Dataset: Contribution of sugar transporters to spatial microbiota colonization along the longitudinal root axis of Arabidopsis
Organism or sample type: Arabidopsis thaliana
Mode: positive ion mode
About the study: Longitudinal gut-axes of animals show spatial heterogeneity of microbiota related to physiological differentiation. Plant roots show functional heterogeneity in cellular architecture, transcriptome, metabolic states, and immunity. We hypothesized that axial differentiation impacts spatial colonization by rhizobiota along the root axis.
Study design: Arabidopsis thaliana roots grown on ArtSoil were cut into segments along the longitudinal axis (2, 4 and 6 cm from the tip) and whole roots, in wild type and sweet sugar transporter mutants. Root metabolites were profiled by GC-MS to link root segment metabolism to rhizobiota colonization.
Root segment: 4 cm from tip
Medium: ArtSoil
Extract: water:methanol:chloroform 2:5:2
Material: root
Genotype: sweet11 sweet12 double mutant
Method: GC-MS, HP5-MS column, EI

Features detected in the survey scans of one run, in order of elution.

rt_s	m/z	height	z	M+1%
320	198.0	3.2e3	-	-
320	92.0	2.8e3	-	-
320	67.0	2.0e3	-	-
320	228.1	1.6e3	-	-
321	83.0	2.5e3	-	-
321	216.1	1.1e4	1	18
321	123.0	1.1e4	-	-
321	125.0	8.9e3	-	-
321	156.0	8.4e3	-	-
321	137.0	7.2e3	1	15
321	96.0	6.7e3	-	-
321	105.0	6.4e3	-	-
321	61.0	6.2e3	-	-
321	87.0	5.6e3	-	-
321	231.0	5.1e3	1	11
321	124.0	4.2e3	-	-
321	102.0	3.6e3	-	-
321	181.0	2.9e3	1	20
321	111.0	2.9e3	-	-
321	121.0	2.6e3	-	-
321	170.0	1.4e3	-	-
322	104.0	1.2e4	-	-
322	117.0	6.4e3	-	-
323	101.0	3.7e3	-	-
323	150.0	3.5e3	-	-
323	228.0	2.0e3	-	-
323	115.0	4.0e3	-	-
323	251.0	2.8e3	1	28
324	190.0	1.6e3	-	-
324	247.0	1.3e3	-	-
324	175.0	8.8e3	-	-
324	262.1	8.2e3	-	-
324	189.0	6.4e3	-	-
324	249.0	5.5e3	-	-
324	159.1	5.1e3	-	-
324	177.0	3.2e3	-	-
324	176.0	2.2e3	-	-
324	174.0	2.2e3	-	-
324	95.0	1.9e3	-	-
324	249.9	1.7e3	-	-
324	161.0	1.3e3	-	-
325	140.0	2.3e3	-	-
325	160.0	8.1e3	-	-
327	216.0	4.0e3	-	-
330	121.0	1.8e3	-	-
330	142.2	9.8e3	-	-
330	99.1	8.6e3	-	-
330	98.1	8.0e3	-	-
330	112.1	4.1e3	-	-
331	81.0	6.7e3	-	-
331	155.0	6.8e3	-	-
331	235.1	3.4e3	1	26
331	170.0	1.8e3	-	-
331	156.0	1.4e3	-	-
332	161.0	1.4e3	-	-
332	120.0	1.9e3	-	-
333	89.0	6.3e3	-	-
334	207.0	9.6e3	1	23
334	128.0	8.3e3	-	-
334	251.0	2.7e3	1	29
334	223.0	1.7e3	1	22
337	144.0	3.4e3	-	-
337	116.0	2.2e3	-	-
337	129.0	3.7e3	-	-
337	157.0	2.8e3	1	14
337	248.9	1.5e3	-	-
338	265.0	2.2e3	-	-
339	113.1	5.3e3	-	-
339	83.1	3.5e3	-	-
339	112.1	3.0e3	-	-
339	82.0	1.9e3	-	-
339	84.1	9.1e3	-	-
339	98.1	5.5e3	-	-
339	99.1	3.2e3	-	-
340	204.0	1.4e3	-	-
341	129.0	1.3e3	-	-
343	85.1	1.1e4	-	-
343	84.1	6.7e3	-	-
343	99.0	4.6e3	-	-
343	159.9	1.5e3	-	-
344	167.0	2.1e3	-	-
344	162.9	1.5e3	-	-
344	220.0	1.4e3	-	-
344	156.1	2.0e3	-	-
344	155.0	1.7e3	-	-
345	113.1	1.2e4	1	14
345	112.1	8.7e3	-	-
345	218.0	1.4e3	-	-
346	129.0	4.2e3	-	-
347	99.1	5.6e3	-	-
347	98.1	4.2e3	-	-
347	87.0	4.0e3	-	-
347	83.1	2.4e3	-	-
348	190.0	1.8e3	-	-
349	163.1	6.3e3	1	18
349	90.0	1.6e3	-	-
349	132.1	1.0e4	-	-
349	206.0	1.4e3	-	-
350	89.0	6.2e3	-	-
350	251.0	3.3e3	1	9
351	150.0	3.3e3	-	-
351	151.0	1.8e3	-	-
351	175.1	7.8e3	1	18
351	160.0	2.2e3	1	17
352	129.1	2.3e3	-	-
352	146.1	4.1e3	-	-
352	219.0	2.6e3	-	-
354	179.0	1.5e3	-	-
356	197.0	2.6e3	-	-
356	137.0	2.3e3	-	-
356	95.0	1.8e3	-	-
356	137.9	1.5e3	-	-
356	122.0	8.9e3	1	15
356	241.0	2.8e3	1	15
356	120.0	2.4e3	-	-
356	92.0	1.7e3	-	-
356	65.0	1.6e3	-	-
357	181.0	7.8e3	1	11
357	112.0	3.7e3	-	-
357	140.0	2.0e3	-	-
357	180.0	1.7e3	-	-
357	139.0	1.7e3	-	-
357	263.0	2.0e3	-	-
357	265.0	1.5e3	-	-
358	191.0	8.7e3	1	20
358	279.0	6.2e3	1	31
358	192.9	3.5e3	1	24
358	247.0	3.1e3	1	29
358	189.0	2.6e3	-	-
358	177.0	1.7e3	-	-
358	205.0	1.4e3	-	-
358	146.1	4.0e3	-	-
359	154.0	3.4e3	-	-
359	97.1	3.7e3	-	-
359	113.1	4.5e3	-	-
359	171.1	3.8e3	1	14
359	115.0	3.8e3	-	-
361	217.0	1.6e3	-	-
363	146.1	3.5e3	-	-
365	174.0	5.4e3	1	20
366	228.0	5.3e3	1	15
366	128.0	5.1e3	-	-
366	97.0	4.9e3	-	-
366	95.0	2.1e3	-	-
366	129.0	2.1e3	-	-
367	98.1	5.1e3	-	-
368	151.0	6.8e3	1	18
368	166.0	2.6e3	1	21
368	68.0	2.0e3	-	-
368	113.1	1.2e4	1	13
368	99.1	6.6e3	-	-
368	170.1	2.5e3	-	-
368	155.1	1.7e3	-	-
368	83.1	3.0e3	-	-
369	156.0	1.4e3	-	-
369	112.1	6.4e3	-	-
369	174.1	8.2e3	-	-
369	175.0	2.4e3	-	-
369	189.0	5.6e3	-	-
369	205.0	2.0e3	-	-
369	190.0	1.5e3	-	-
370	279.1	8.7e3	1	31
370	193.0	5.4e3	1	18
370	247.0	3.9e3	-	-
370	263.0	3.3e3	1	30
370	176.9	2.8e3	1	19
370	265.0	2.4e3	-	-
370	140.1	2.1e3	-	-
370	248.9	1.4e3	1	25
370	202.9	1.3e3	-	-
370	145.0	2.8e3	-	-
370	256.0	2.2e3	1	16
371	187.0	4.2e3	1	19
372	84.1	5.5e3	-	-
372	113.1	4.4e3	-	-
372	112.1	2.7e3	-	-
372	99.1	2.8e3	-	-
373	101.0	6.0e3	-	-
373	87.0	4.1e3	-	-
373	115.0	4.0e3	-	-
373	66.9	3.8e3	-	-
373	88.9	3.2e3	-	-
373	102.0	4.9e3	-	-
373	129.0	3.9e3	-	-
373	203.0	2.7e3	-	-
373	175.0	2.3e3	-	-
374	146.1	3.5e3	-	-
376	285.0	2.6e3	1	28
376	174.1	7.7e3	1	20
377	221.0	3.7e3	-	-
377	251.0	2.5e3	1	20
378	197.0	2.6e3	-	-
378	129.0	2.9e3	-	-
379	117.0	9.6e3	-	-
379	83.0	2.1e3	-	-
379	145.0	1.6e3	-	-
381	105.0	4.6e3	-	-
381	120.0	2.4e3	-	-
382	205.1	1.1e4	1	17
382	133.0	8.1e3	-	-
382	161.0	5.1e3	-	-
382	95.0	1.6e3	-	-
382	162.0	1.3e3	-	-
383	207.0	1.1e4	1	25
383	237.0	3.2e3	-	-
383	281.1	4.2e3	1	32
383	193.0	3.5e3	1	22
386	173.0	3.6e3	-	-
387	117.0	6.1e3	-	-
387	83.0	3.6e3	-	-
387	146.1	3.5e3	-	-
387	129.0	3.0e3	-	-
387	201.1	1.1e4	1	20
387	145.0	6.0e3	-	-
387	160.0	5.4e3	-	-
387	98.1	3.7e3	-	-
387	144.1	3.0e3	-	-
387	159.0	1.3e3	-	-
390	146.1	6.2e3	-	-
390	156.0	2.8e3	-	-
390	174.0	2.7e3	-	-
390	154.0	4.0e3	-	-
390	128.0	2.0e3	-	-
391	170.0	5.4e3	1	17
391	119.9	2.2e3	-	-
391	217.0	4.5e3	1	19
392	102.0	1.7e3	-	-
394	173.1	3.1e3	-	-
394	144.0	1.3e3	-	-
394	154.0	8.7e3	-	-
394	155.0	2.7e3	-	-
397	187.1	4.8e3	1	20
397	146.1	3.4e3	-	-
397	144.0	1.9e3	-	-
397	117.0	9.8e3	-	-
397	145.0	9.3e3	-	-
397	159.1	9.0e3	-	-
397	129.0	7.4e3	-	-
397	115.1	6.4e3	-	-
397	143.0	6.1e3	-	-
397	160.0	4.3e3	-	-
397	111.0	4.2e3	-	-
397	173.0	3.2e3	1	21
397	67.0	3.0e3	-	-
397	156.9	1.3e3	-	-
397	113.1	1.1e4	1	13
397	70.1	1.1e4	-	-
397	84.1	1.1e4	-	-
397	109.1	3.9e3	-	-
398	99.1	3.6e3	-	-
398	98.1	3.0e3	-	-
398	112.1	2.6e3	-	-
398	95.0	2.1e3	-	-
398	170.1	1.4e3	-	-
399	105.0	7.9e3	-	-
400	244.0	7.5e3	1	19
400	151.0	4.2e3	-	-
400	89.0	3.4e3	-	-
400	83.1	2.1e3	-	-
400	111.0	2.1e3	-	-
400	273.9	1.5e3	-	-
400	151.9	1.5e3	-	-
400	112.1	3.4e3	-	-
401	94.0	2.7e3	-	-
401	71.1	1.2e4	-	-
401	190.1	8.9e3	-	-
401	85.1	7.5e3	-	-
401	100.0	6.2e3	-	-
401	218.0	5.8e3	1	20
401	84.1	4.0e3	-	-
401	191.0	2.7e3	-	-
401	128.0	2.7e3	-	-
401	101.2	2.6e3	-	-
401	114.0	2.2e3	-	-
401	101.9	2.1e3	-	-
402	113.1	2.8e3	-	-
402	192.0	1.4e3	-	-
402	204.0	3.8e3	1	18
403	174.1	1.5e3	-	-
405	217.1	1.7e3	-	-
407	175.0	1.3e3	-	-
407	155.0	1.8e3	-	-
409	183.0	1.6e3	-	-
409	145.0	1.5e3	-	-
412	155.0	7.3e3	1	20
412	240.0	6.3e3	1	24
412	225.0	6.1e3	1	24
412	221.0	3.5e3	-	-
412	205.0	3.1e3	-	-
412	332.0	4.4e3	1	21
412	278.1	3.5e3	1	23
412	104.0	2.6e3	-	-
412	150.9	1.3e3	-	-
412	103.0	8.2e3	-	-
412	204.0	5.6e3	-	-
412	176.0	3.3e3	-	-
412	122.1	9.4e3	-	-
412	81.0	8.6e3	-	-
412	105.0	4.8e3	-	-
412	108.0	4.6e3	-	-
412	111.1	4.4e3	-	-
412	68.0	4.2e3	-	-
412	93.0	4.1e3	-	-
412	113.1	2.1e3	-	-
412	65.0	2.0e3	-	-
413	96.1	1.1e4	-	-
413	124.1	1.1e4	1	14
413	138.1	8.2e3	-	-
413	67.0	8.0e3	-	-
413	95.1	7.7e3	-	-
413	141.1	7.1e3	-	-
413	94.1	6.9e3	-	-
413	80.1	6.9e3	-	-
413	123.1	6.6e3	-	-
413	112.1	4.0e3	-	-
413	101.1	3.6e3	-	-
413	121.0	2.9e3	-	-
413	109.0	2.4e3	-	-
413	114.0	2.4e3	-	-
415	266.9	1.8e3	1	24
415	207.0	6.3e3	1	20
415	265.0	4.1e3	1	24
415	249.0	3.2e3	1	23
415	193.0	2.5e3	-	-
415	191.0	2.5e3	-	-
416	228.0	6.2e3	1	18
416	129.0	2.7e3	-	-
416	124.1	9.6e3	1	12
416	81.0	9.0e3	-	-
416	95.1	7.1e3	-	-
416	140.1	3.3e3	-	-
416	101.0	3.0e3	-	-
416	65.0	2.4e3	-	-
417	82.1	1.2e4	-	-
417	96.1	1.1e4	-	-
417	138.1	8.3e3	-	-
417	67.0	8.3e3	-	-
417	141.1	7.2e3	-	-
417	122.1	7.1e3	-	-
417	123.1	6.3e3	-	-
417	94.1	6.1e3	-	-
417	112.1	4.6e3	-	-
417	111.1	4.5e3	-	-
417	93.0	3.8e3	-	-
417	121.0	3.1e3	-	-
417	80.1	5.9e3	-	-
417	105.0	3.9e3	-	-
418	115.0	2.8e3	-	-
419	251.1	1.1e4	-	-
419	182.0	2.3e3	-	-
419	113.0	7.9e3	-	-
419	171.0	8.4e3	1	14
419	252.0	2.5e3	-	-
419	210.0	8.8e3	-	-
419	143.0	5.6e3	-	-
419	109.0	4.5e3	-	-
419	112.1	2.9e3	-	-
419	99.0	2.8e3	-	-
419	167.0	1.8e3	-	-
419	206.0	1.5e3	-	-
419	196.0	1.5e3	-	-
419	253.0	1.3e3	1	29
420	68.1	7.0e3	-	-
420	212.1	6.2e3	1	19
420	114.0	4.3e3	-	-
420	156.0	4.1e3	-	-
420	195.0	2.8e3	-	-
420	120.0	2.1e3	-	-
420	161.0	2.0e3	-	-
420	162.0	1.4e3	-	-
420	220.0	3.7e3	-	-
420	102.0	2.9e3	-	-
420	128.0	1.7e3	-	-
420	144.0	1.5e3	-	-
420	219.0	3.6e3	-	-
420	190.0	6.1e3	-	-
420	175.0	2.4e3	1	23
420	191.0	1.9e3	-	-
421	145.0	2.8e3	-	-
421	189.0	1.5e3	-	-
421	173.0	2.8e3	1	22
421	204.0	2.0e3	-	-
422	169.0	3.7e3	-	-
422	95.0	1.9e3	-	-
422	125.0	5.1e3	-	-
422	225.0	3.5e3	-	-
422	205.0	2.3e3	-	-
422	221.1	2.1e3	-	-
424	150.0	7.2e3	-	-
424	151.0	1.9e3	-	-
425	122.0	2.1e3	-	-
425	91.9	1.4e3	-	-
428	158.0	1.1e4	-	-
428	99.1	8.5e3	-	-
428	114.0	6.8e3	-	-
428	113.0	6.5e3	-	-
428	66.9	4.2e3	-	-
428	137.0	2.0e3	-	-
428	176.0	1.1e4	-	-
428	85.1	8.8e3	-	-
